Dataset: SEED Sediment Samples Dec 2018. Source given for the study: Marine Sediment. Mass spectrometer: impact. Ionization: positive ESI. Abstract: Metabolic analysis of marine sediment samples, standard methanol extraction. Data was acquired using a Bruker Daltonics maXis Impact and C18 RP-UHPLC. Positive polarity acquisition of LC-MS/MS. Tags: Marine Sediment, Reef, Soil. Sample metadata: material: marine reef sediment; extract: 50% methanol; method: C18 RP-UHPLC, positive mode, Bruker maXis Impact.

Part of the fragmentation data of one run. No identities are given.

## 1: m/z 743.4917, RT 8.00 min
mz,intensity
200.9506,1
743.4920,100

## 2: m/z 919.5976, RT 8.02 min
mz,intensity
158.9632,1
200.9511,1
226.9528,1
307.2672,1
919.5964,100

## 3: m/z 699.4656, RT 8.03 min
mz,intensity
158.9639,1
226.9512,3
699.4649,100

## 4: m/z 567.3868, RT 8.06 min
mz,intensity
158.9649,1
226.9518,1
283.2649,1
287.1463,1
567.3865,100

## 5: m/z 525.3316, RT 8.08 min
mz,intensity
283.2632,5
523.3606,85
525.3317,100

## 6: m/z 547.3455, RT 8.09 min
mz,intensity
80.9497,2
90.9764,2
206.9134,2
283.2594,5
307.2658,2
545.4029,5
547.3444,100

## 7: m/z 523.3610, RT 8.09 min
mz,intensity
128.9487,1
283.2617,6
284.2656,2
523.3613,100

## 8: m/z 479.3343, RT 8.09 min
mz,intensity
283.2631,12
284.2693,2
479.3334,100

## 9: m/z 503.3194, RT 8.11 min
mz,intensity
89.0594,1
133.0844,1
283.2638,5
284.2643,1
501.3780,1
503.3183,100

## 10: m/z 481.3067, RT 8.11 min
mz,intensity
158.9630,1
216.9249,1
283.2637,10
284.2626,2
479.3339,13
481.3059,100

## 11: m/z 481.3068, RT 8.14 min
mz,intensity
80.9456,2
158.9655,5
216.9243,2
283.2596,3
479.3308,4
481.3060,100

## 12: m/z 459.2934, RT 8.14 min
mz,intensity
283.2628,13
284.2673,6
459.2920,100

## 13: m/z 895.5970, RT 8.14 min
mz,intensity
895.5969,100

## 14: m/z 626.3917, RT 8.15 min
mz,intensity
226.9499,4
394.9816,3
414.9863,3
415.9664,3
416.9776,3
477.9902,3
478.9884,4
539.9987,4
541.0106,12
542.0099,4
559.0164,4
623.0323,100
624.0342,27
626.3932,63

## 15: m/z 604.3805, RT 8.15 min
mz,intensity
90.9789,1
128.9539,1
144.0764,1
200.9529,4
216.9218,1
226.9497,1
309.2787,2
602.3610,1
604.3796,100

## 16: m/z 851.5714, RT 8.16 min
mz,intensity
851.5714,100

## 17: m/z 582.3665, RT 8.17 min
mz,intensity
309.2796,4
310.2831,1
582.3661,100

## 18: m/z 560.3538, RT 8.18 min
mz,intensity
309.2793,2
310.2814,1
560.3534,100

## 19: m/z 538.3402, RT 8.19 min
mz,intensity
133.0835,1
200.9509,2
309.2793,4
310.2826,1
538.3404,100

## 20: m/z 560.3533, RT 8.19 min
mz,intensity
226.9518,1
309.2787,2
558.4326,1
560.3535,100

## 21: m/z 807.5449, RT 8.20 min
mz,intensity
807.5452,100

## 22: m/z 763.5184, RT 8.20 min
mz,intensity
763.5181,100

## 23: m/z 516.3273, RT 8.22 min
mz,intensity
309.2798,2
516.3270,100

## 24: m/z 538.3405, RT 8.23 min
mz,intensity
90.9759,2
128.9529,2
200.9517,13
216.9201,3
256.2629,3
309.2785,3
311.2938,4
538.3405,100

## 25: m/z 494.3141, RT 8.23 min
mz,intensity
158.9628,1
309.2792,3
310.2824,1
494.3138,100

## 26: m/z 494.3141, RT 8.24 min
mz,intensity
90.9760,1
128.9549,1
133.0846,1
158.9661,1
309.2765,1
463.2510,1
492.7711,1
494.3135,100

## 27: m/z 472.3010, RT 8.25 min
mz,intensity
195.0991,2
200.9532,7
309.2810,3
472.3006,100

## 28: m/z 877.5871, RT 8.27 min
mz,intensity
877.5864,100

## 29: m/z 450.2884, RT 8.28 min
mz,intensity
449.3163,56
450.2908,100
450.7873,78

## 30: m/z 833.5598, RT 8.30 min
mz,intensity
833.5602,100

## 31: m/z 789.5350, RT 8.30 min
mz,intensity
789.5343,100

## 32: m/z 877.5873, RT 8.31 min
mz,intensity
158.9650,3
200.9520,3
226.9527,3
745.4897,2
789.5339,2
808.5714,2
875.5439,5
877.5878,100

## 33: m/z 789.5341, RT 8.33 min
mz,intensity
789.5339,100

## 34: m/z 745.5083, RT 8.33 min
mz,intensity
745.5080,100

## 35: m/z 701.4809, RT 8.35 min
mz,intensity
701.4811,100

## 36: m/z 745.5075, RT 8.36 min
mz,intensity
200.9518,2
336.9267,1
743.4778,1
743.9713,1
745.5076,100

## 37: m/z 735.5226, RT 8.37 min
mz,intensity
200.9506,5
202.9556,1
226.9561,1
309.2848,3
326.9109,1
336.9353,1
401.3098,2
732.4530,2
732.9613,1
735.5215,100

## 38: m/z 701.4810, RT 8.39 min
mz,intensity
158.9645,2
226.9506,7
294.9406,1
362.9263,1
699.4553,2
699.9347,1
701.4810,100

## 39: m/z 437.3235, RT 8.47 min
mz,intensity
128.9510,4
435.3100,46
437.3228,100

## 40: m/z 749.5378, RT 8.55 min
mz,intensity
158.9630,2
216.9223,5
226.9497,1
410.8553,1
746.4636,1
747.4526,1
749.5382,100

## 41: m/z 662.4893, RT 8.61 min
mz,intensity
128.9526,5
200.9504,10
216.9235,3
226.9518,4
252.8779,3
394.8900,3
627.3995,4
627.9056,3
658.8955,3
662.4904,100

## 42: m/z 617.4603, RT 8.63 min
mz,intensity
216.9225,4
331.9569,4
351.9634,3
393.9749,8
415.9711,4
455.9880,5
475.9938,4
477.9899,8
540.0069,21
558.0166,10
583.3725,9
583.8784,6
614.3858,3
617.4604,100

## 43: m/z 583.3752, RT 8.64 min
mz,intensity
311.2943,4
441.2915,3
581.2779,3
583.3727,100

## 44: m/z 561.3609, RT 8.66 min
mz,intensity
82.9445,4
90.9758,3
158.9626,7
184.8872,4
226.9510,5
559.1324,8
559.4210,4
559.5298,6
561.3607,100

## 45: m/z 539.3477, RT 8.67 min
mz,intensity
200.9514,11
256.2653,1
282.2787,1
284.2916,2
311.2952,3
537.2475,2
539.3467,100

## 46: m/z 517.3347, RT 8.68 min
mz,intensity
120.9878,1
128.9524,3
184.8888,2
311.2954,4
312.2968,2
515.3876,1
517.3345,100

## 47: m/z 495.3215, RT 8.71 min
mz,intensity
90.9768,8
158.9648,8
184.8922,4
226.9525,9
252.8761,3
311.2953,3
495.3208,100

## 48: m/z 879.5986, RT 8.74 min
mz,intensity
200.9526,1
226.9508,1
877.6031,1
879.6013,100

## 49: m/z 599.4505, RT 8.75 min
mz,intensity
190.9224,2
200.9525,16
226.9471,2
596.5786,2
599.4489,100

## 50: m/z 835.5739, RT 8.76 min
mz,intensity
158.9625,1
226.9516,2
833.5602,3
835.5760,100

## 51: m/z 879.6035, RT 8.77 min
mz,intensity
158.9654,3
200.9521,10
226.9521,15
336.9272,6
342.8861,3
879.5996,100

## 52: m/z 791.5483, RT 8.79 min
mz,intensity
789.5373,3
791.5493,100

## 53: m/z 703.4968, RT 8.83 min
mz,intensity
226.9504,2
703.4967,100

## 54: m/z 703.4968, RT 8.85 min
mz,intensity
158.9643,12
226.9510,31
227.9593,3
362.9230,2
700.4848,4
701.4824,6
703.4985,100

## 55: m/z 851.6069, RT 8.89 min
mz,intensity
158.9630,3
216.9297,2
226.9508,4
242.9353,2
310.9247,2
360.7649,2
378.9126,3
446.8999,3
514.8809,2
849.5887,2
851.6086,100

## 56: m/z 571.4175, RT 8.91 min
mz,intensity
184.8895,7
200.9522,5
242.8454,6
311.2987,6
569.3137,11
571.4181,100

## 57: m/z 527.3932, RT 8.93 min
mz,intensity
184.8867,7
190.9230,7
200.9503,15
252.8783,16
524.3607,9
525.2875,14
527.3901,100

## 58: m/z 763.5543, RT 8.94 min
mz,intensity
158.9651,2
216.9237,3
226.9507,4
352.8934,1
362.9214,1
730.4810,1
739.8061,1
763.5541,100

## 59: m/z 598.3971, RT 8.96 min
mz,intensity
90.9769,4
128.9535,5
158.9649,9
184.8881,5
190.9237,9
200.9522,35
216.9227,6
226.9532,7
258.9108,6
312.3234,8
596.3805,11
596.5962,9
596.8848,5
598.3961,100

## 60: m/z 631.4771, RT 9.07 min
mz,intensity
158.9620,8
226.9509,11
362.8504,2
631.4744,100

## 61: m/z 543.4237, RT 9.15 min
mz,intensity
90.9817,4
128.9563,5
184.8886,16
200.9518,75
216.9213,5
226.9519,6
252.8755,6
256.2625,5
284.2950,10
294.8608,4
311.2917,5
320.8666,4
540.5265,6
543.4243,100

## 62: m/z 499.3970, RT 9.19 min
mz,intensity
90.9767,4
158.9635,11
184.8884,3
226.9512,4
242.8436,1
497.2151,1
499.3983,100

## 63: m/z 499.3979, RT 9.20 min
mz,intensity
90.9764,26
158.9645,49
184.8881,16
226.9513,31
252.8776,7
499.3973,100

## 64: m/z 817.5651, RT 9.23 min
mz,intensity
90.9754,3
158.9622,6
174.9518,2
200.9514,4
216.9223,4
226.9531,10
342.8712,2
352.9001,2
378.9156,2
410.8557,2
420.8854,2
478.8546,2
752.4886,2
817.5645,100

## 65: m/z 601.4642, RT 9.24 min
mz,intensity
64.9743,2
90.9782,2
158.9629,4
190.9217,5
192.9215,2
200.9522,18
216.9232,5
226.9539,3
326.9017,2
598.3927,3
599.4097,3
601.4649,100

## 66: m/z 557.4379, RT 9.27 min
mz,intensity
80.9469,5
90.9769,5
158.9627,21
200.9518,8
216.9237,31
226.8867,6
226.9505,25
242.8485,6
284.8249,5
354.8891,5
554.3720,10
554.8775,6
557.4390,100

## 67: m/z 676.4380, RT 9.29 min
mz,intensity
128.9529,3
158.9625,6
200.9523,100
216.9176,8
226.9524,6
264.9273,4
336.9270,36
404.9144,7
656.7507,3
676.4376,64

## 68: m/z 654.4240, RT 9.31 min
mz,intensity
128.9515,2
140.0698,3
158.9639,3
184.8883,4
200.9519,5
216.9260,4
226.9516,4
227.1999,2
325.2752,2
654.4233,100

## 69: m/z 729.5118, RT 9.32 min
mz,intensity
200.9512,7
226.9510,6
252.8779,3
253.8758,2
320.8664,8
336.9297,2
388.8516,5
390.8728,2
410.8682,2
685.4387,3
686.4431,4
727.4715,6
727.9709,4
729.5137,100

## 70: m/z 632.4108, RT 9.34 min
mz,intensity
158.9629,4
200.9499,1
216.9234,1
226.9503,9
227.2033,2
242.8482,1
294.8642,2
294.9393,1
362.8485,2
632.4103,100

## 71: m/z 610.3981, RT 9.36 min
mz,intensity
64.9775,1
200.9523,15
218.9176,1
226.9518,2
227.2005,2
336.9268,2
610.3976,100

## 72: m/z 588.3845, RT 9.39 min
mz,intensity
184.8871,1
200.9505,1
226.9523,1
227.2009,2
252.8770,1
588.3840,100

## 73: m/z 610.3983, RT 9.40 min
mz,intensity
158.9641,5
200.9522,100
216.9189,3
226.9524,9
268.9407,3
283.2651,3
310.9322,2
336.9284,10
404.9138,3
610.3949,17

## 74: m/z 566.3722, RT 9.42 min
mz,intensity
90.9763,1
158.9630,3
184.8880,1
226.9512,5
227.2023,1
566.3714,100

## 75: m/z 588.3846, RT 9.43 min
mz,intensity
90.9773,4
184.8893,10
190.9257,6
192.9234,5
200.9520,17
216.9235,9
218.9226,4
226.9526,5
227.2009,3
252.8781,14
320.8648,4
588.3858,100

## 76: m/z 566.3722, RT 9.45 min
mz,intensity
90.9768,4
158.9639,8
159.9677,1
184.8897,1
226.8783,3
226.9508,11
227.1936,1
228.9583,1
283.2678,1
294.8623,1
327.3365,1
564.6426,1
566.3712,100

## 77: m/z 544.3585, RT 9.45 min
mz,intensity
158.9630,1
184.8891,1
200.9510,3
216.9233,2
218.9228,1
226.8776,1
226.9505,1
252.8748,1
312.3006,1
541.5421,1
544.3582,100

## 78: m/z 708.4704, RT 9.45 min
mz,intensity
90.9778,4
158.9649,7
200.9518,31
216.9248,7
226.9488,11
232.9105,4
252.8747,4
336.9279,4
368.8850,8
376.8330,5
559.3509,19
559.8520,10
705.4807,4
708.4716,100

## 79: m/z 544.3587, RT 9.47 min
mz,intensity
158.9627,2
184.8877,2
200.9509,5
216.9228,2
218.9207,1
226.8777,1
226.9516,1
252.8793,1
253.8737,1
294.8646,2
320.8629,1
541.5418,1
544.3574,100

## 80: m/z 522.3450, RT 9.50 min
mz,intensity
90.9761,5
158.9629,7
184.8880,11
200.9521,2
226.9494,4
249.9231,2
252.8755,10
320.8652,3
522.3452,100

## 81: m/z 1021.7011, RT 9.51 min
mz,intensity
158.9633,1
200.9522,1
226.9530,2
227.2000,1
1021.7008,100

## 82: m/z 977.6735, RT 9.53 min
mz,intensity
226.9512,1
977.6747,100

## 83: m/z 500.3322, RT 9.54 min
mz,intensity
90.9769,49
158.9641,100
184.8885,39
226.9502,70
227.9548,5
252.8757,28
500.3308,37

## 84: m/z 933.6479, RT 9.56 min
mz,intensity
226.9515,1
933.6487,100

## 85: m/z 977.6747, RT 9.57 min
mz,intensity
158.9632,28
200.9509,12
216.9274,7
226.9511,43
294.9356,8
336.9300,8
362.9276,15
368.8899,6
430.9120,15
498.8985,7
504.8619,8
514.8878,7
566.8824,5
977.6761,100

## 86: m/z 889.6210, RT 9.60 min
mz,intensity
889.6226,100

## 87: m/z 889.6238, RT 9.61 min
mz,intensity
889.6229,100

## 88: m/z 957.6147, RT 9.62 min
mz,intensity
90.9763,9
158.9637,16
200.9534,10
216.9233,13
226.9515,49
352.8972,9
378.9109,9
420.8895,8
889.6254,100
890.6273,62
891.6323,18
953.6870,7
954.6948,12
955.6951,7

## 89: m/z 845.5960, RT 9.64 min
mz,intensity
845.5965,100

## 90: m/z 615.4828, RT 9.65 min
mz,intensity
90.9772,4
158.9636,7
200.9533,8
216.9221,14
218.9206,10
226.9524,7
342.8832,3
613.3497,6
613.4153,6
615.4803,100

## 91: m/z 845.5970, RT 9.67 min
mz,intensity
158.9636,1
200.9513,1
226.9512,1
310.9265,1
336.9271,1
368.8889,1
845.5966,100
